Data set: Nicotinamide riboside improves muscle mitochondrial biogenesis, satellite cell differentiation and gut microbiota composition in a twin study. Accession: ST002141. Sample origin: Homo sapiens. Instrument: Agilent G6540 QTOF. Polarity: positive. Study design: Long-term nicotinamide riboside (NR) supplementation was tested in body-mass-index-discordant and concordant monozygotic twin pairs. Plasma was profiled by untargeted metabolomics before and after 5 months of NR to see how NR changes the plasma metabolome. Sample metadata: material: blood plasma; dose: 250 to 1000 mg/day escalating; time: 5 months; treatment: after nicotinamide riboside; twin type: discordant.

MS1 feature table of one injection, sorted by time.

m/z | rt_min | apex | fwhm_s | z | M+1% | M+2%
211.143 | 11.67 | 6.2e2 | 7 | - | - | -
484.396 | 11.67 | 4.1e2 | 4 | - | - | -
200.164 | 11.68 | 6.7e2 | 7 | - | - | -
167.117 | 11.68 | 5.3e2 | 3 | - | - | -
344.225 | 11.68 | 4.2e2 | 5 | - | - | -
251.185 | 11.69 | 7.6e2 | 4 | - | - | -
92.933 | 11.69 | 5.6e2 | 37 | - | - | -
223.991 | 11.69 | 3.7e2 | 4 | - | - | -
440.381 | 11.70 | 7.1e2 | 10 | - | - | -
352.318 | 11.70 | 5.2e2 | 21 | - | - | -
255.205 | 11.70 | 4.6e2 | 6 | - | - | -
290.285 | 11.71 | 9.4e2 | 7 | - | - | -
193.142 | 11.71 | 8.0e2 | 15 | - | - | -
169.085 | 11.71 | 5.1e2 | 13 | - | - | -
676.678 | 11.71 | 5.0e2 | 27 | - | - | -
508.547 | 11.71 | 4.3e2 | 5 | - | - | -
227.172 | 11.72 | 1.7e3 | 7 | - | - | -
277.200 | 11.72 | 8.5e2 | 10 | - | - | -
347.315 | 11.72 | 6.3e2 | 26 | - | - | -
138.102 | 11.72 | 5.7e2 | 9 | - | - | -
272.258 | 11.72 | 4.9e2 | 4 | - | - | -
178.123 | 11.72 | 4.1e2 | 6 | - | - | -
230.174 | 11.72 | 3.8e2 | 6 | - | - | -
333.300 | 11.73 | 1.2e3 | 20 | - | - | -
394.165 | 11.73 | 8.8e2 | 17 | - | - | -
157.133 | 11.73 | 6.4e2 | 29 | - | - | -
147.056 | 11.73 | 3.9e2 | 4 | - | - | -
665.460 | 11.74 | 6.5e2 | 49 | - | - | -
484.386 | 11.74 | 5.1e2 | 5 | - | - | -
256.264 | 11.75 | 6.3e2 | 20 | - | - | -
454.373 | 11.75 | 5.9e2 | 12 | - | - | -
149.024 | 11.75 | 4.4e2 | 20 | - | - | -
225.159 | 11.75 | 3.7e2 | 5 | - | - | -
306.278 | 11.76 | 6.1e2 | 18 | - | - | -
462.320 | 11.76 | 5.4e2 | 57 | - | - | -
153.101 | 11.76 | 5.0e2 | 17 | - | - | -
199.180 | 11.76 | 4.8e2 | 11 | - | - | -
629.502 | 11.76 | 4.3e2 | 18 | - | - | -
300.206 | 11.78 | 7.3e2 | 4 | - | - | -
216.195 | 11.78 | 5.5e2 | 24 | - | - | -
208.169 | 11.78 | 5.0e2 | 13 | - | - | -
170.154 | 11.78 | 3.9e2 | 9 | - | - | -
407.332 | 11.78 | 3.7e2 | 10 | - | - | -
139.050 | 11.79 | 8.1e2 | 7 | - | - | -
62.929 | 11.79 | 7.1e2 | 20 | - | - | -
218.078 | 11.79 | 6.5e2 | 16 | - | - | -
251.184 | 11.79 | 6.0e2 | 6 | - | - | -
167.117 | 11.79 | 5.9e2 | 12 | - | - | -
453.347 | 11.79 | 5.1e2 | 9 | - | - | -
280.237 | 11.79 | 5.0e2 | 9 | - | - | -
410.344 | 11.79 | 5.0e2 | 5 | - | - | -
466.371 | 11.79 | 4.8e2 | 21 | - | - | -
195.185 | 11.80 | 8.2e2 | 15 | - | - | -
133.076 | 11.80 | 6.3e2 | 18 | - | - | -
152.117 | 11.80 | 6.0e2 | 12 | - | - | -
211.086 | 11.80 | 5.3e2 | 12 | - | - | -
708.508 | 11.80 | 5.0e2 | 26 | - | - | -
197.128 | 11.80 | 4.8e2 | 3 | - | - | -
225.188 | 11.80 | 3.8e2 | 5 | - | - | -
164.144 | 11.81 | 8.2e2 | 3 | - | - | -
429.342 | 11.81 | 5.3e2 | 23 | - | - | -
313.329 | 11.81 | 4.3e2 | 19 | - | - | -
166.086 | 11.81 | 3.9e2 | 4 | - | - | -
394.317 | 11.82 | 6.3e2 | 7 | - | - | -
251.155 | 11.82 | 6.0e2 | 21 | - | - | -
141.103 | 11.82 | 4.5e2 | 5 | - | - | -
318.024 | 11.82 | 3.8e2 | 4 | - | - | -
199.130 | 11.83 | 1.2e3 | 20 | - | - | -
213.141 | 11.83 | 7.2e2 | 10 | - | - | -
372.346 | 11.84 | 7.0e2 | 15 | - | - | -
111.091 | 11.84 | 5.7e2 | 32 | - | - | -
484.408 | 11.84 | 5.6e2 | 21 | - | - | -
547.398 | 11.84 | 4.9e2 | 35 | - | - | -
182.137 | 11.84 | 4.8e2 | 4 | - | - | -
227.174 | 11.85 | 1.7e3 | 21 | - | - | -
786.203 | 11.85 | 4.8e2 | 6 | - | - | -
228.230 | 11.85 | 4.3e2 | 8 | - | - | -
572.460 | 11.85 | 3.9e2 | 9 | - | - | -
422.346 | 11.86 | 6.5e2 | 12 | - | - | -
277.196 | 11.86 | 6.0e2 | 6 | - | - | -
223.988 | 11.86 | 5.3e2 | 10 | - | - | -
169.087 | 11.86 | 4.5e2 | 9 | - | - | -
341.132 | 11.86 | 3.8e2 | 10 | - | - | -
134.096 | 11.87 | 6.8e2 | 16 | - | - | -
155.118 | 11.87 | 6.0e2 | 16 | - | - | -
311.186 | 11.87 | 4.8e2 | 7 | - | - | -
167.154 | 11.87 | 4.5e2 | 7 | - | - | -
558.441 | 11.87 | 4.4e2 | 6 | - | - | -
206.139 | 11.87 | 4.2e2 | 7 | - | - | -
128.107 | 11.88 | 4.4e2 | 8 | - | - | -
453.340 | 11.88 | 4.3e2 | 7 | - | - | -
369.348 | 11.88 | 4.2e2 | 9 | - | - | -
343.295 | 11.88 | 3.9e2 | 12 | - | - | -
277.201 | 11.89 | 6.9e2 | 4 | - | - | -
235.134 | 11.89 | 5.8e2 | 12 | - | - | -
382.332 | 11.89 | 4.1e2 | 4 | - | - | -
379.323 | 11.89 | 3.9e2 | 12 | - | - | -
392.343 | 11.89 | 3.8e2 | 6 | - | - | -
397.337 | 11.89 | 3.7e2 | 4 | - | - | -
243.207 | 11.90 | 1.0e3 | 11 | - | - | -
